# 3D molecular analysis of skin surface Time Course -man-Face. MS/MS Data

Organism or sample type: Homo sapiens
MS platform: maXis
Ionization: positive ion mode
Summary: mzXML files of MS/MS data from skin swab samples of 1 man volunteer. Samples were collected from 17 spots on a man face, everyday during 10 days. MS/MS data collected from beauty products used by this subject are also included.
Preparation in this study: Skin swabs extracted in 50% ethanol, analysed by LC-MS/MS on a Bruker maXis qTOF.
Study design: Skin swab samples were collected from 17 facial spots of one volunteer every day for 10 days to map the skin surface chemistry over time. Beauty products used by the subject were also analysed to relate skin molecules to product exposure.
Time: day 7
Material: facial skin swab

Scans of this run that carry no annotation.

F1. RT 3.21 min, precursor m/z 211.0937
211.0966:100 123.1174:41 167.1025:39 125.9894:36 209.1159:36 152.9510:28 182.0679:25 195.1014:23 209.0756:23 195.1423:20 109.0958:19 145.0678:16

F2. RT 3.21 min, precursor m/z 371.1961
369.1970:100 369.2747:63 144.0771:54 241.0578:49 338.1841:48 209.1504:47 187.0946:46 255.0849:45 274.1382:45 332.1864:45 371.2014:43 105.0633:41 208.0954:41 167.1411:40 193.1608:40 329.1896:39 179.0698:39 200.0945:39 131.0456:37 194.1621:37 135.1233:36 210.1562:36 120.0275:33 112.0024:32 185.1180:32 301.2109:32 321.1861:32 299.1970:31

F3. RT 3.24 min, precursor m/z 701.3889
701.3945:100 699.8592:22 699.7697:18 699.3854:17 157.9512:16 317.2710:14 272.7264:14 515.5549:14 348.0459:13 366.8208:13 472.1494:13 551.8040:13 698.4330:13 475.9411:13 641.2428:12 698.3383:12 468.2609:12 310.1748:12 697.3446:12 636.2579:11 233.0756:11 479.2468:11 680.6222:11 282.1811:10 674.3229:10 682.2172:10 523.2251:10 622.7305:9

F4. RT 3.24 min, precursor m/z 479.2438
479.2504:100 436.1880:30 95.0464:26 316.7111:26 319.1492:25 448.7053:25 423.1967:23 317.1788:23 360.7055:22 459.2346:22 137.0598:22 472.5690:22 305.1651:22 451.9447:21 392.2019:20 164.9202:18 227.0501:18 476.7708:18 249.1690:18 250.1344:18 251.2026:17 265.1412:17 370.1906:17 476.7230:17 437.0697:17 463.2483:17 477.2185:17 277.1088:16

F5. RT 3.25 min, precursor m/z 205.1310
205.1322:100 173.0618:14 113.0728:13 174.0578:13 145.0690:13 134.1071:10 163.9451:10 178.1198:10 186.9474:10 196.0830:10 83.9627:9 176.0965:9 192.0764:9 190.0654:9 188.9557:9 167.0252:8 135.0515:7 145.1012:7 182.9793:7 164.9609:6 128.0462:5 177.8148:2

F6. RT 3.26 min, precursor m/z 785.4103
785.4106:100 261.0443:12 782.1453:10 506.2198:10 782.6853:10 418.2076:9 719.7904:9 628.9734:8 272.1052:8 293.1887:8 539.2106:8 778.0173:8 127.0347:8 649.8943:8 782.3457:8 783.3759:8 295.1310:7 540.2463:7 633.5389:7 353.1135:7 532.1305:7 640.5265:7 259.1088:7 275.0086:7 331.0951:7 445.2039:7 267.1573:7 646.7321:7

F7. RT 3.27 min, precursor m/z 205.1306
205.1306:100 178.1184:20 176.9373:14 179.1205:12 81.9991:11 171.0905:11 175.0705:11 131.0477:10 165.0401:10 76.8923:10 160.0587:9 81.9576:9 117.9324:9 102.9643:8 146.0569:7 173.0669:7 189.1099:7 203.1521:6 144.0028:4 178.2157:3

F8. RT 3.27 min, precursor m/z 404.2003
404.1996:100 340.1556:7 349.1936:6 263.1385:6 341.2247:6 241.1258:6 274.1346:5 331.1095:5 394.1745:5 381.7517:5 385.1892:5 339.2129:4 78.9054:4 111.0061:4 227.0257:4 213.1092:4 393.6965:4 386.8629:4 105.0734:4 229.0725:4 330.9646:4 205.0457:3 382.6895:3 343.1982:3 372.2262:3

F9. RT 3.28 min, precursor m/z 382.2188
241.1413:100 219.1271:93 248.0419:88 287.1235:86 368.8318:86 188.1030:81 259.1119:80 297.0487:75 221.0943:71 380.1764:71 350.2208:66 239.0872:64 362.2184:64 361.2188:61 155.0701:59 293.1783:59 379.1817:58 285.1607:56 210.1213:54 261.1245:54 329.2000:54 331.1638:54 264.1371:53 330.1432:53 189.1006:51 227.0647:49 371.2400:47 365.2095:46

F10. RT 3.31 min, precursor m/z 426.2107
426.2129:100 177.1049:9 285.1508:8 243.1235:8 341.1624:8 178.0856:8 364.0847:8 353.9069:8 373.1639:8 415.2133:7 296.1577:7 423.2248:7 150.1260:6 390.2528:6 395.1158:6 341.1881:6 226.1510:6 371.1942:6 347.1512:5 406.1745:5 424.2655:5 279.1931:5 407.1899:5 206.1303:5 385.2285:5 424.1466:5

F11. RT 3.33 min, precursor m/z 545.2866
545.2819:100 534.2990:16 512.8370:15 228.1366:15 497.2763:14 292.1636:14 523.3242:13 517.2817:13 534.7856:13 468.5227:12 121.0807:12 359.2233:12 295.1821:12 227.1006:11 393.7083:11 166.0893:11 201.1344:11 473.2216:11 500.4726:11 542.2650:11 209.1184:10 371.1971:10 543.3403:10 401.8935:10 490.2180:10 439.7526:10 489.5000:10 498.5065:10

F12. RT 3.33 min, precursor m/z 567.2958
567.2919:100 565.3080:19 130.0607:18 456.2827:18 517.9066:18 565.2960:16 546.9559:16 217.0496:15 523.2696:15 355.1920:15 531.1022:15 417.8442:14 565.1464:14 565.7767:13 281.1417:13 376.0334:13 472.7888:13 353.1432:13 459.2422:13 564.7726:13 238.0973:12 257.0846:12 408.6528:12 389.1916:12 213.1266:11 113.0537:11 305.1680:11 559.9584:11

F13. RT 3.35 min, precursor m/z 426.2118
426.2158:100 420.1918:16 296.2088:12 305.1610:12 235.1337:12 384.2288:10 423.4579:10 245.1820:10 313.1502:10 272.0952:9 326.1663:9 252.1273:9 185.1176:9 421.1307:8 119.0850:8 415.7200:8 133.0856:7 385.2321:7 224.0844:7 396.1685:6 347.1917:6 419.2132:5

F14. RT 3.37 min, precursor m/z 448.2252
448.2260:100 375.9066:22 215.0635:18 445.7216:17 445.7671:17 445.2252:17 437.2276:15 157.0793:14 437.7397:14 102.9341:13 403.1919:13 446.3093:13 192.9492:12 430.2515:12 445.9226:11 446.2799:11 110.0750:10 400.2001:10 349.1791:10 401.1842:9 393.2035:9

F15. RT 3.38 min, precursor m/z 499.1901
499.1938:100 496.2745:32 472.5644:27 487.5475:26 496.9309:21 466.2171:21 473.9283:21 483.8805:20 338.4073:19 369.1648:19 497.2948:19 282.8667:18 417.2357:18 481.2529:18 312.6895:17 330.2050:15 497.1794:15 318.7011:14 235.9863:14 403.2119:14 316.1622:12 465.2421:12 376.1652:12 186.0778:12 271.1541:7 425.2830:6 358.8743:2 361.8515:2

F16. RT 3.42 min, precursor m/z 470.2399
470.2399:100 468.2590:23 226.9512:18 307.1747:16 350.2290:16 318.6730:14 304.9567:13 452.2581:13 401.0211:12 467.7424:12 279.0971:11 436.2007:11 233.1304:10 359.1084:10 385.0299:10 415.2626:10 438.2441:10 310.1364:9 374.2263:8 258.8434:7

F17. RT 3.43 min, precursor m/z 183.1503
156.1355:100 157.1443:29 145.1100:24 160.0519:19 113.9573:19 97.9911:17 163.1182:17 125.9828:16 127.0910:15 141.9623:15 181.0811:15 142.9589:15 97.0967:13 100.0828:13 136.9993:9

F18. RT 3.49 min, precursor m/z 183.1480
156.1401:100 183.1460:36 161.0960:34 97.0654:18 127.0933:18 152.9511:17 101.9552:16 143.9577:15 123.0755:14 163.1180:13 157.1443:8

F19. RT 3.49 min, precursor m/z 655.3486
655.3524:100 652.0594:12 551.2853:11 611.3331:10 653.0857:10 653.4977:10 243.1207:10 525.2851:9 640.2807:9 644.3575:9 207.1119:9 652.3513:9 365.1456:8 622.8796:8 613.4283:8 633.3697:8 565.3322:8 653.8339:8 339.2136:7 383.0836:7 602.8464:7 622.8201:7 644.8515:7 459.2902:7 645.8467:7 355.1591:7 381.2043:7 415.7291:7

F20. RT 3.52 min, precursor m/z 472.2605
429.8968:100 442.5322:84 435.2076:78 213.0253:67 415.1570:67 133.1042:64 430.1981:63 455.2723:63 470.2404:63 371.1946:59 403.2281:59 469.7437:59 445.2296:55 469.1011:55 414.2369:51 352.0526:49 405.9503:46 185.0774:45 432.0991:45 131.0844:43 387.7096:43 419.8989:43 332.9306:42 273.1046:41 231.1380:39 261.1861:39 447.2225:38 205.9677:36

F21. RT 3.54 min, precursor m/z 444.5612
414.8932:100 442.9070:97 424.0895:93 208.0896:90 442.7467:86 327.1885:81 353.3907:68 435.1617:68 441.7840:68 217.0998:63 185.0665:61 211.0747:58 420.1761:58 442.0435:58 339.7818:56 419.2138:54 281.0087:53 423.4217:51 442.1815:51 322.1642:47 116.1411:46 442.0142:46 442.1355:36 236.1453:34

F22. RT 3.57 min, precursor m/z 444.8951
444.8961:100 357.1158:27 291.8275:26 343.8405:24 331.1788:21 443.2072:21 261.1217:20 329.1355:20 347.1738:20 345.7179:19 442.8851:19 437.2352:18 341.9536:17 379.1862:16 203.0900:15 365.2139:15 407.0498:15 443.2538:15 339.1731:14 433.1920:14 442.1566:14 305.1581:13 201.0868:12 396.1137:12 442.9228:11

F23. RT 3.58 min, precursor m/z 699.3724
699.3823:100 696.3914:27 697.4031:23 695.8734:16 272.1448:14 195.1256:14 688.3871:13 696.1360:12 697.3443:12 572.1858:12 696.3556:12 461.2155:11 696.9149:11 445.2462:10 389.1647:10 427.2760:10 688.8859:10 504.2830:9 633.1938:9 133.0812:9 107.9636:9 134.0842:9 105.9383:9 386.2216:9 521.2554:9 604.8610:9 678.3702:9 414.7351:8

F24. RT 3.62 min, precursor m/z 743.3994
743.3943:100 732.3990:46 718.1896:42 734.3556:37 699.1110:36 672.4009:34 700.4746:32 740.9150:32 741.7145:31 465.2290:29 321.1395:27 740.8583:27 741.1725:27 245.0607:26 278.9205:26 327.2027:26 525.2798:26 690.6065:25 249.0211:24 288.1498:24 585.2564:24 683.8706:24 597.2000:23 411.2120:23 419.3033:23 416.2766:22 699.3215:22 210.1070:21

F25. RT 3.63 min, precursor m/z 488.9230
488.9231:100 465.9813:21 481.9323:20 470.9179:19 486.9200:19 465.2254:17 327.2032:16 462.0284:16 487.1790:16 486.5905:16 157.0845:16 171.1195:16 471.3153:15 261.1122:14 416.2204:14 292.1439:14 279.1736:13 468.7221:13 463.7713:13 318.1190:12 197.9411:12 393.2039:12 396.0308:12 480.2453:12 468.7910:11 218.1099:10 257.7494:10

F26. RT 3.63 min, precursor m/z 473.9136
473.9130:100 347.8456:13 396.2011:12 449.2344:11 276.1556:11 471.2505:10 471.8988:10 193.0794:9 362.0602:9 437.2307:9 457.2324:9 179.9446:8 349.1923:7 472.2414:7 300.1964:7 472.1324:7 320.1848:6 246.1434:6 261.1348:5 468.8298:5 471.2116:5

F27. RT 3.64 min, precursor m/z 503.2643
503.2616:100 479.5651:19 465.2598:18 401.2125:18 491.2157:18 171.0649:17 220.9527:16 236.1242:16 293.8166:15 501.5869:15 375.2127:14 459.9047:14 475.5680:14 481.3145:14 287.1578:13 441.1655:13 485.8839:12 305.1583:12 392.9435:12 495.9134:12 442.1443:11 241.0738:11 465.1567:11 483.3164:11 465.3070:11 467.1291:11 486.1691:11 442.8183:10

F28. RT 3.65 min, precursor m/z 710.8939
708.4247:100 459.2392:83 707.3988:81 263.1618:78 679.4083:77 265.1188:70 480.2498:70 459.7469:68 707.7853:68 297.1661:65 632.6689:62 709.0302:62 175.0367:61 503.2741:61 688.3437:61 310.1330:59 566.2888:59 349.1751:58 477.3102:58 437.2740:57 526.5588:57 710.9022:57 393.2159:55 445.2300:55 657.3808:55 438.2151:54 253.2004:52 317.2075:52

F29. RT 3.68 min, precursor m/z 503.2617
503.2688:100 501.2525:26 496.6031:18 442.1652:17 349.1831:16 338.0307:15 210.1073:14 409.2173:14 421.1113:14 243.1176:14 428.8495:13 393.1565:13 493.7288:13 249.1376:12 272.1714:12 461.5066:12 282.1311:11 483.5615:11 383.2005:11 496.2706:11 288.1536:10 495.9325:10 497.2198:10 285.0302:10 332.1721:9 343.2468:9

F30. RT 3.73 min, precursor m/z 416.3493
416.3516:100 267.0859:24 272.1580:24 98.1369:23 235.0944:23 352.1906:23 361.1817:22 414.3380:22 186.0832:22 144.0627:21 146.0956:20 276.0727:20 327.2245:19 219.0926:17 330.4113:17 374.1683:17 369.1610:16 381.9855:16 179.0804:16 378.1906:16 401.3237:15 413.2530:15 265.0990:15 265.1703:15 300.0823:15 384.1357:13 401.2320:13 395.2109:12

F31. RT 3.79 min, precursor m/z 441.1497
441.1508:100 421.4178:30 438.7402:28 120.0865:25 338.1588:24 359.0218:22 393.0895:21 439.4200:21 184.0959:20 200.1369:20 276.0168:19 439.3282:18 132.0982:18 420.2704:17 214.1249:17 392.0603:17 423.1928:17 275.0818:16 411.7942:15 329.2405:15 438.2484:15 439.2389:15 403.2883:13 405.1610:13 385.2019:13 439.2687:12 303.0897:12 436.2382:12

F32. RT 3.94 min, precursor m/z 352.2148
109.0667:100 239.1307:92 212.9700:82 333.1593:69 211.1267:57 350.4299:57 206.9743:55 157.0170:51 241.0767:51 350.1803:51 319.1917:41 213.0688:33

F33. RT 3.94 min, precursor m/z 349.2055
349.2029:100 345.0779:42 347.1887:33 347.2331:30 211.1239:28 217.1203:25 271.2296:25 267.1608:23 347.1441:23 329.1896:19 249.1155:19 310.1466:19 333.2247:18 301.9021:16 303.8938:16 347.1070:8

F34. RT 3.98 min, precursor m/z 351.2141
351.2155:100 120.0887:15 333.6755:14 303.1866:13 311.8808:12 184.1283:11 241.0737:11 210.2458:11 310.1573:11 318.1474:10 235.1159:10 113.8489:10 349.2032:10 349.2910:10 196.1391:9 304.2307:9 313.2108:9 293.1380:9 201.1179:8 299.3142:8 308.8758:8 349.1496:8 274.9100:8 335.1860:8 308.2779:7 332.2301:7 188.0952:7 299.1455:7

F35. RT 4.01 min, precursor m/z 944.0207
944.0070:100 931.1260:39 925.0687:28 485.3222:27 343.1102:26 724.2783:24 130.0632:24 846.7145:24 875.7956:24 231.1016:23 193.0571:22 262.9097:22 868.7125:21 363.7623:21 802.4877:21 399.1498:20 920.2986:20 233.0725:19 832.1486:19 133.9759:18 795.7418:18 902.9080:18 668.2482:18 397.2355:17 506.8698:17 877.6932:17 940.3008:17 612.3636:16

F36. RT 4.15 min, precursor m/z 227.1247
227.1245:100 217.1028:16 117.1407:13 185.0855:12 190.9639:12 135.1326:10 208.0897:10 216.9415:10 225.0780:10 110.0354:10 158.9659:10 154.9960:9 225.1112:8 162.0041:8 206.9486:7 169.1154:4 185.0449:4

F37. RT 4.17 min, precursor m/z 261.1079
261.1064:100 105.9649:40 96.8752:33 201.9909:31 131.1071:29 192.9963:29 213.0891:28 223.0788:22 187.9859:16

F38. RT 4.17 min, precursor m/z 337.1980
337.1995:100 335.1858:42 335.2179:38 122.8679:31 267.1575:29 319.2806:27 135.0493:27 179.1044:27 309.7367:25 111.9919:24 281.1755:24 272.0891:22 223.0996:17 335.2550:15 321.1718:9 193.1318:7

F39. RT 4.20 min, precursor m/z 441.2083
441.2088:100 438.3228:24 199.0934:17 387.0513:15 227.1146:15 378.1868:14 107.0803:13 369.1495:11 335.1566:10 307.6804:10 439.2734:10 301.1624:9 384.2684:6 420.1272:5 197.0822:5

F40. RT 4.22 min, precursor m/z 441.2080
441.2080:100 439.2062:19 423.2336:17 399.8582:16 219.1104:15 286.1775:15 364.9630:14 288.1367:13 355.1779:13 229.1574:13 304.9879:12 385.9560:12 400.9374:11 344.9968:11 175.1235:10 235.1709:10 405.2330:9 289.1071:7 421.2297:7 363.0265:6

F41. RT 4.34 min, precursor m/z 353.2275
353.2292:100 351.2166:19 267.1623:16 121.8837:10 351.1705:9 328.1648:9 303.1864:8 131.0046:8 294.3590:8 312.0247:8 331.8890:8 151.1227:8 139.9855:7 308.1135:7 133.0606:7 314.0777:7 186.8252:6 330.1725:6 335.2259:6 94.1018:6 349.9159:6 333.1995:6 315.9499:5 349.0973:4 163.0037:3 333.1593:3

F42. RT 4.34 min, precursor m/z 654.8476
337.9196:100 379.2365:38 240.8975:37 475.0946:36 339.9079:35 267.1022:32 211.0660:31 600.0443:31 356.1347:30 218.0363:29 535.2714:29 653.3345:28 525.9235:28 571.8003:28 377.1966:25 523.8124:25 336.9518:25 499.1741:25 337.1052:24 587.9273:24 234.9571:23 396.7199:23 447.3612:23 511.2345:23 547.1896:23 240.1474:22 468.0562:22 343.1117:21

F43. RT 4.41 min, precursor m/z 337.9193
337.9161:100 273.1902:52 109.0356:50 209.0470:46 135.0031:45 313.1581:45 328.2372:45 229.0399:42 295.9356:41 260.1997:39 335.2262:34 291.0835:33 295.1931:29 293.1824:28 131.0844:24 322.2430:21 170.9347:5

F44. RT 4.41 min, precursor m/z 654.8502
337.9216:100 339.9230:31 338.9302:18 335.1242:18 466.6560:13 337.1051:12 357.9402:12 555.3773:10 153.1900:10 335.1861:9 337.1805:9 342.0127:9 551.0938:9 651.6777:9 417.1426:9 258.8882:9 202.9313:8 338.1331:8 652.3070:8 340.9194:8 599.1480:8 195.0924:8 264.9308:8 336.1232:8 340.1417:8 341.1666:8 375.2011:8 577.3827:8

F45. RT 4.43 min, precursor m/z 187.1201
187.1217:100 141.0887:16 166.1161:16 162.0143:15 145.1039:14 116.9319:14 169.1207:14 185.0748:12 100.9548:9 127.9699:6

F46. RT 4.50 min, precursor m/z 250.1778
250.1742:100 211.0920:36 233.1181:36 149.0550:31 222.9243:31 205.1144:24 125.9849:21 161.0580:21 234.1219:21 211.8880:20 111.0817:18 248.0328:17

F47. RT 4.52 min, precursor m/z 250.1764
250.1771:100 233.1176:14 77.0443:13 119.0591:11 234.1219:10 215.0810:10 152.0686:9 197.0347:9 206.0876:9 108.8921:8 157.0694:8 111.0775:8 205.1209:8 223.0283:8 149.0915:8 201.0641:8 208.9432:8 150.0700:7 159.9636:7 145.0996:7 148.8267:7 202.9339:7 136.0549:7 229.2144:7 166.1108:6 248.0893:6 245.9153:6 177.1229:5

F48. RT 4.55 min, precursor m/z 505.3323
505.3336:100 503.1798:20 386.2491:18 483.1367:18 448.2795:17 259.0802:17 321.1327:17 435.2408:16 503.2788:16 271.1903:16 489.3644:15 503.5415:13 502.6710:12 489.2896:11 470.3390:11 499.5167:10 449.6923:8 250.1753:7 323.9995:7 501.9171:6

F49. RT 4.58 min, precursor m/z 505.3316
505.3336:100 445.2252:21 503.2842:21 252.1940:21 247.1528:17 447.2096:16 257.1360:16 171.0178:16 332.2081:16 350.0946:15 415.0554:14 485.2914:14 279.1101:13 281.1388:13 417.0771:13 172.0527:12 468.3468:12 490.2541:12 439.0941:12 251.1773:10 285.1812:10 438.1937:10 352.1047:10 389.8325:9 450.2621:8 469.2647:8 315.9959:7 457.1213:7

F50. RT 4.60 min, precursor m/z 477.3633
250.1782:100 251.1844:31 415.2743:27 193.1455:25 283.8114:24 300.0615:21 174.0425:20 369.1303:20 251.1425:17 475.2729:17 341.2397:16 210.8925:14 475.3070:14 399.2371:13 157.9986:11 411.2444:11 432.8438:10 414.7958:6 333.2754:5 240.2460:3 473.8502:3

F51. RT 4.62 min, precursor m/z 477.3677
250.1772:100 475.2665:30 332.1539:28 422.2146:26 289.3440:22 268.1768:21 475.2364:21 222.9066:20 249.1124:20 237.0854:18 332.2192:18 247.0998:17 249.1497:16 302.9787:16 457.3173:16 297.1145:16 457.2492:15 251.1793:13 343.1398:13 307.1537:13 475.2540:13 252.1783:10 458.8210:9 252.7476:8 293.1618:7
